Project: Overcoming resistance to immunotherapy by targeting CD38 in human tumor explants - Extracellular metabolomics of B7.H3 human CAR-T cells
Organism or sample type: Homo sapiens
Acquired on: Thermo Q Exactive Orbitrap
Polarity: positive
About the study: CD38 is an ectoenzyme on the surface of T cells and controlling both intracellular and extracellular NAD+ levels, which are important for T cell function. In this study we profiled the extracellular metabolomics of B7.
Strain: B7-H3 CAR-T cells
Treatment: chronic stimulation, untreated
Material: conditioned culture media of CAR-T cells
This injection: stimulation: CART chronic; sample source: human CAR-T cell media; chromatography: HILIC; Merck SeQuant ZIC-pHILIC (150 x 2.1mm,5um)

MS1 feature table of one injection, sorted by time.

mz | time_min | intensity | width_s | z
256.093 | 8.84 | 8.9e5 | 10 | -
603.066 | 8.84 | 8.5e5 | 13 | -
243.183 | 8.84 | 6.8e5 | 6 | -
656.070 | 8.84 | 6.1e5 | 11 | -
142.086 | 8.84 | 6.0e5 | 21 | -
154.061 | 8.84 | 6.0e5 | 8 | -
161.092 | 8.84 | 5.6e5 | 5 | -
98.060 | 8.84 | 5.4e5 | 6 | -
79.450 | 8.84 | 5.2e5 | 14 | -
443.170 | 8.84 | 4.5e5 | 6 | -
140.034 | 8.84 | 4.4e5 | 7 | -
495.063 | 8.86 | 1.5e6 | 18 | -
658.067 | 8.86 | 1.1e6 | 16 | -
293.159 | 8.86 | 9.6e5 | 16 | -
662.060 | 8.86 | 9.6e5 | 15 | -
110.076 | 8.86 | 9.3e5 | 11 | -
139.050 | 8.86 | 9.0e5 | 15 | -
164.030 | 8.86 | 5.8e5 | 7 | -
104.078 | 8.87 | 2.4e6 | 13 | -
707.076 | 8.87 | 2.2e6 | 19 | -
93.045 | 8.87 | 1.9e6 | 13 | -
104.135 | 8.87 | 1.9e6 | 10 | -
332.095 | 8.87 | 1.9e6 | 11 | 1
200.041 | 8.87 | 1.4e6 | 8 | -
554.057 | 8.87 | 1.1e6 | 7 | -
104.114 | 8.87 | 9.9e5 | 15 | -
607.060 | 8.87 | 9.6e5 | 19 | -
79.228 | 8.87 | 6.2e5 | 16 | -
112.087 | 8.89 | 2.3e6 | 21 | -
442.060 | 8.89 | 1.9e6 | 17 | -
107.065 | 8.89 | 1.3e6 | 10 | -
125.071 | 8.89 | 1.3e6 | 8 | -
131.053 | 8.89 | 1.2e6 | 10 | -
138.066 | 8.89 | 1.1e6 | 19 | -
81.045 | 8.89 | 1.0e6 | 15 | -
395.047 | 8.89 | 9.6e5 | 18 | -
201.087 | 8.89 | 6.5e5 | 13 | -
91.736 | 8.89 | 6.2e5 | 15 | -
79.451 | 8.89 | 5.9e5 | 16 | -
111.068 | 8.91 | 2.3e6 | 11 | -
291.160 | 8.91 | 2.3e6 | 16 | -
177.044 | 8.91 | 2.1e6 | 18 | -
184.097 | 8.91 | 2.0e6 | 9 | -
125.000 | 8.91 | 2.0e6 | 11 | -
120.081 | 8.91 | 2.0e6 | 34 | -
393.050 | 8.91 | 2.0e6 | 19 | -
84.044 | 8.91 | 1.9e6 | 14 | -
82.053 | 8.91 | 1.5e6 | 10 | -
187.070 | 8.91 | 1.4e6 | 11 | -
137.046 | 8.91 | 1.4e6 | 26 | -
120.061 | 8.91 | 1.2e6 | 6 | -
194.033 | 8.91 | 1.2e6 | 8 | -
389.056 | 8.91 | 1.1e6 | 15 | -
194.081 | 8.91 | 1.0e6 | 14 | -
284.106 | 8.91 | 8.7e5 | 8 | -
79.229 | 8.91 | 8.1e5 | 19 | -
124.040 | 8.91 | 7.0e5 | 25 | -
79.007 | 8.91 | 6.9e5 | 16 | -
204.098 | 8.91 | 6.9e5 | 13 | -
489.235 | 8.91 | 6.7e5 | 11 | -
121.063 | 8.91 | 6.7e5 | 14 | -
259.140 | 8.91 | 6.6e5 | 16 | -
98.984 | 8.91 | 5.5e5 | 10 | -
140.082 | 8.93 | 3.2e6 | 6 | -
445.163 | 8.93 | 2.3e6 | 7 | -
259.107 | 8.93 | 2.1e6 | 10 | -
389.180 | 8.93 | 1.8e6 | 7 | -
163.098 | 8.93 | 1.5e6 | 9 | -
78.067 | 8.93 | 1.4e6 | 7 | -
179.037 | 8.93 | 1.0e6 | 14 | -
130.086 | 8.93 | 9.6e5 | 29 | -
251.124 | 8.93 | 7.0e5 | 13 | -
220.118 | 8.95 | 1.6e6 | 8 | -
156.087 | 8.95 | 1.4e6 | 11 | -
95.060 | 8.95 | 1.4e6 | 16 | -
233.077 | 8.95 | 8.2e5 | 15 | -
117.075 | 8.95 | 7.6e5 | 10 | -
218.046 | 8.95 | 6.7e5 | 9 | -
174.998 | 8.95 | 6.5e5 | 9 | -
336.087 | 8.97 | 2.6e6 | 11 | -
362.084 | 8.97 | 1.1e6 | 8 | -
230.096 | 8.97 | 1.1e6 | 16 | -
115.050 | 8.97 | 8.6e5 | 13 | -
263.146 | 8.97 | 8.0e5 | 13 | -
196.097 | 8.99 | 2.8e6 | 13 | 1
320.115 | 8.99 | 2.7e6 | 9 | -
280.092 | 8.99 | 2.3e6 | 10 | -
190.119 | 8.99 | 1.2e6 | 11 | -
803.846 | 8.99 | 7.3e5 | 13 | 2
199.108 | 8.99 | 5.5e5 | 15 | -
96.044 | 8.99 | 5.4e5 | 10 | -
500.178 | 9.01 | 3.0e6 | 9 | 1
202.108 | 9.01 | 2.9e6 | 13 | -
150.058 | 9.01 | 1.5e6 | 11 | -
111.044 | 9.01 | 6.7e5 | 22 | -
143.082 | 9.01 | 4.9e5 | 10 | -
230.102 | 9.01 | 3.6e5 | 13 | -
499.182 | 9.03 | 9.3e5 | 10 | -
115.058 | 9.03 | 8.7e5 | 15 | -
188.092 | 9.03 | 6.2e5 | 18 | -
319.118 | 9.03 | 5.8e5 | 7 | -
156.100 | 9.03 | 5.4e5 | 14 | -
131.082 | 9.03 | 5.0e5 | 10 | -
318.079 | 9.03 | 4.7e5 | 10 | -
130.063 | 9.05 | 7.7e5 | 9 | -
238.119 | 9.05 | 4.7e5 | 15 | -
202.082 | 9.05 | 4.0e5 | 7 | -
565.136 | 9.05 | 3.9e5 | 6 | -
273.108 | 9.07 | 2.5e6 | 10 | 1
174.076 | 9.07 | 1.7e6 | 16 | -
458.168 | 9.07 | 1.6e6 | 11 | -
148.043 | 9.07 | 1.2e6 | 13 | -
172.097 | 9.07 | 8.7e5 | 24 | -
185.092 | 9.07 | 7.3e5 | 27 | -
371.134 | 9.07 | 7.1e5 | 8 | -
199.101 | 9.07 | 6.2e5 | 10 | -
90.091 | 9.07 | 4.8e5 | 15 | -
335.034 | 9.07 | 4.3e5 | 9 | -
497.179 | 9.07 | 3.9e5 | 9 | -
372.131 | 9.08 | 2.5e6 | 10 | 1
758.217 | 9.08 | 1.5e6 | 10 | -
184.108 | 9.08 | 1.4e6 | 11 | -
204.087 | 9.08 | 1.1e6 | 17 | -
296.098 | 9.08 | 9.0e5 | 11 | -
376.090 | 9.08 | 8.5e5 | 7 | -
393.060 | 9.08 | 6.7e5 | 7 | -
109.029 | 9.08 | 6.5e5 | 10 | -
487.090 | 9.08 | 5.8e5 | 9 | -
200.092 | 9.08 | 5.8e5 | 22 | -
409.112 | 9.08 | 5.6e5 | 11 | -
189.037 | 9.08 | 4.3e5 | 7 | -
100.076 | 9.08 | 4.1e5 | 14 | -
365.106 | 9.08 | 3.7e5 | 8 | -
159.084 | 9.08 | 3.6e5 | 7 | -
172.116 | 9.08 | 3.4e5 | 8 | -
457.171 | 9.08 | 3.4e5 | 10 | -
195.106 | 9.10 | 3.2e6 | 13 | 1
579.151 | 9.10 | 1.4e6 | 15 | 1
127.039 | 9.10 | 1.4e6 | 21 | -
578.155 | 9.10 | 7.2e5 | 14 | -
389.167 | 9.10 | 6.7e5 | 11 | -
449.061 | 9.10 | 6.5e5 | 8 | -
97.029 | 9.10 | 6.0e5 | 37 | -
221.063 | 9.10 | 5.7e5 | 7 | -
951.153 | 9.10 | 5.6e5 | 11 | -
225.087 | 9.10 | 5.6e5 | 10 | -
263.074 | 9.10 | 5.2e5 | 8 | -
181.090 | 9.10 | 5.2e5 | 15 | -
369.088 | 9.10 | 5.1e5 | 5 | -
280.043 | 9.10 | 4.8e5 | 10 | -
548.200 | 9.10 | 4.6e5 | 6 | -
220.108 | 9.10 | 4.4e5 | 13 | -
234.097 | 9.10 | 3.9e5 | 9 | -
280.102 | 9.10 | 3.8e5 | 14 | -
222.097 | 9.10 | 3.3e5 | 6 | -
759.215 | 9.12 | 2.6e6 | 11 | 1
244.079 | 9.12 | 2.0e6 | 7 | -
188.067 | 9.12 | 1.1e6 | 8 | -
281.030 | 9.12 | 7.9e5 | 7 | -
335.013 | 9.12 | 7.3e5 | 10 | -
160.061 | 9.12 | 6.9e5 | 10 | -
208.082 | 9.12 | 4.4e5 | 5 | -
278.124 | 9.12 | 4.1e5 | 14 | -
315.088 | 9.12 | 4.1e5 | 8 | -
218.102 | 9.12 | 3.8e5 | 11 | -
70.065 | 9.12 | 3.6e5 | 18 | -
419.080 | 9.12 | 3.5e5 | 8 | -
190.071 | 9.12 | 3.0e5 | 7 | -
158.154 | 9.12 | 2.9e5 | 11 | -
234.077 | 9.14 | 3.3e6 | 8 | 1
323.095 | 9.14 | 2.2e6 | 8 | -
145.049 | 9.14 | 2.1e6 | 13 | -
495.076 | 9.14 | 2.0e6 | 8 | 1
85.028 | 9.14 | 1.7e6 | 19 | -
306.030 | 9.14 | 1.6e6 | 8 | -
163.060 | 9.14 | 1.2e6 | 32 | -
301.074 | 9.14 | 9.3e5 | 9 | -
368.136 | 9.14 | 8.7e5 | 13 | -
494.079 | 9.14 | 8.6e5 | 10 | -
571.166 | 9.14 | 8.4e5 | 9 | -
166.098 | 9.14 | 8.2e5 | 32 | -
323.000 | 9.14 | 7.9e5 | 7 | -
383.116 | 9.14 | 7.1e5 | 8 | -
166.071 | 9.14 | 6.9e5 | 7 | -
469.080 | 9.14 | 6.8e5 | 10 | -
482.135 | 9.14 | 6.7e5 | 7 | -
382.151 | 9.14 | 6.6e5 | 11 | -
219.027 | 9.14 | 5.8e5 | 7 | -
555.223 | 9.14 | 5.8e5 | 10 | -
250.051 | 9.14 | 5.5e5 | 8 | -
329.091 | 9.14 | 4.9e5 | 5 | -
184.046 | 9.14 | 4.6e5 | 8 | -
198.076 | 9.14 | 4.5e5 | 14 | -
566.209 | 9.14 | 4.4e5 | 8 | -
674.141 | 9.14 | 3.7e5 | 6 | -
202.180 | 9.14 | 3.6e5 | 11 | -
306.062 | 9.14 | 3.6e5 | 8 | -
143.019 | 9.14 | 3.3e5 | 8 | -
80.948 | 9.14 | 3.0e5 | 9 | -
88.039 | 9.14 | 3.0e5 | 5 | -
